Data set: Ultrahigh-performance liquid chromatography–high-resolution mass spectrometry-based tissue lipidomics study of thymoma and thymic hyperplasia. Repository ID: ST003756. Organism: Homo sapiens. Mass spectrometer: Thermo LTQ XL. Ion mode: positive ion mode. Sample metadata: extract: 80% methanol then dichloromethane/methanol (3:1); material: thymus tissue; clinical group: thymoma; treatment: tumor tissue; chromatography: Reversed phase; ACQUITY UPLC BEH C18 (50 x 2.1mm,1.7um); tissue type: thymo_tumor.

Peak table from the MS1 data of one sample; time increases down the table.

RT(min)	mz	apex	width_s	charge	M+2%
0.58	302.880	2.1e4	5	-	-
0.58	205.097	1.8e4	11	-	-
0.60	190.911	1.1e5	7	-	-
0.60	790.376	7.0e4	4	1	-
0.60	475.277	5.9e4	4	-	-
0.60	133.097	5.9e4	4	-	-
0.60	106.049	5.8e4	5	-	-
0.60	120.065	5.7e4	9	-	-
0.60	476.262	5.1e4	4	-	-
0.60	135.002	5.0e4	5	-	-
0.60	544.360	3.4e4	4	-	-
0.60	169.058	3.0e4	6	-	-
0.60	198.749	3.0e4	16	-	-
0.60	133.060	2.8e4	8	-	-
0.60	233.078	2.3e4	5	-	-
0.60	197.101	1.8e4	13	-	-
0.60	632.413	1.5e4	4	-	-
0.61	228.195	3.9e4	4	-	-
0.61	192.024	3.1e4	7	-	-
0.61	130.049	2.8e4	13	-	-
0.61	502.240	2.3e4	4	-	-
0.63	384.307	1.0e5	5	-	-
0.63	433.232	3.8e4	6	-	-
0.63	156.076	3.0e4	11	-	-
0.63	415.203	2.9e4	7	-	-
0.63	122.924	2.8e4	7	-	-
0.63	819.424	2.7e4	7	-	-
0.63	260.259	2.3e4	5	-	-
0.63	573.165	1.8e4	3	-	-
0.63	101.053	1.6e4	4	-	-
0.63	546.303	1.5e4	5	-	-
0.64	275.282	1.0e5	9	-	-
0.64	340.281	6.4e4	4	-	-
0.64	198.752	4.3e4	13	-	-
0.64	428.332	2.9e4	4	-	-
0.64	965.656	2.6e4	10	-	-
0.64	618.021	2.2e4	10	-	-
0.64	126.102	2.1e4	13	-	-
0.64	104.070	1.8e4	10	-	-
0.65	851.393	1.1e5	6	1	18
0.65	478.319	1.1e5	6	1	-
0.65	283.741	7.0e4	10	-	-
0.65	275.287	6.8e4	7	-	-
0.65	754.483	4.9e4	5	-	-
0.65	795.002	3.8e4	13	-	-
0.65	429.184	3.3e4	11	-	-
0.65	409.171	3.1e4	6	-	-
0.65	108.060	2.7e4	7	-	-
0.65	277.279	2.6e4	5	-	-
0.65	242.211	2.0e4	4	-	-
0.65	151.035	2.0e4	11	-	-
0.65	391.352	2.0e4	3	-	-
0.65	241.417	1.9e4	11	-	-
0.65	274.622	1.7e4	4	-	-
0.65	315.320	1.5e4	10	-	-
0.67	406.351	4.2e4	6	-	-
0.67	732.500	3.4e4	4	-	-
0.67	274.712	3.2e4	6	-	-
0.67	274.769	2.5e4	4	-	-
0.67	198.760	2.3e4	3	-	-
0.67	189.096	2.1e4	7	-	-
0.67	275.598	1.9e4	4	-	-
0.67	1142.276	1.9e4	11	-	-
0.67	242.241	1.7e4	5	-	-
0.67	274.625	1.7e4	6	-	-
0.67	524.429	1.1e4	8	-	-
0.68	196.872	7.6e4	4	-	-
0.68	555.524	6.7e4	6	1	-
0.68	244.263	6.1e4	5	-	-
0.68	170.066	5.5e4	12	-	-
0.68	616.418	4.7e4	8	-	-
0.68	275.292	4.3e4	6	-	-
0.68	554.527	2.2e4	5	-	-
0.68	272.960	1.6e4	7	-	-
0.68	228.268	1.4e4	4	-	-
0.68	285.289	1.3e4	4	-	-
0.70	200.237	1.0e5	4	-	-
0.70	274.308	7.9e4	6	-	-
0.70	274.238	7.5e4	7	-	-
0.70	273.493	4.4e4	17	-	-
0.70	198.754	4.3e4	9	-	-
0.70	291.242	2.3e4	6	-	-
0.70	214.252	2.2e4	3	-	-
0.70	600.423	1.4e4	4	-	-
0.70	196.950	1.3e4	5	-	-
0.71	288.289	9.7e4	6	-	-
0.71	274.293	9.4e4	9	-	-
0.71	186.221	4.0e4	4	-	-
0.71	686.458	3.9e4	4	1	-
0.71	167.013	3.5e4	9	-	-
0.71	503.309	3.4e4	11	-	-
0.73	196.870	6.0e4	4	-	-
0.73	278.247	4.3e4	7	-	-
0.73	134.044	1.7e4	9	-	-
0.73	261.131	1.5e4	4	-	-
0.73	412.338	1.3e4	4	-	-
0.73	359.203	1.1e4	4	-	-
0.74	114.066	8.9e4	8	-	-
0.74	220.112	5.4e4	4	-	-
0.74	280.247	3.4e4	4	-	-
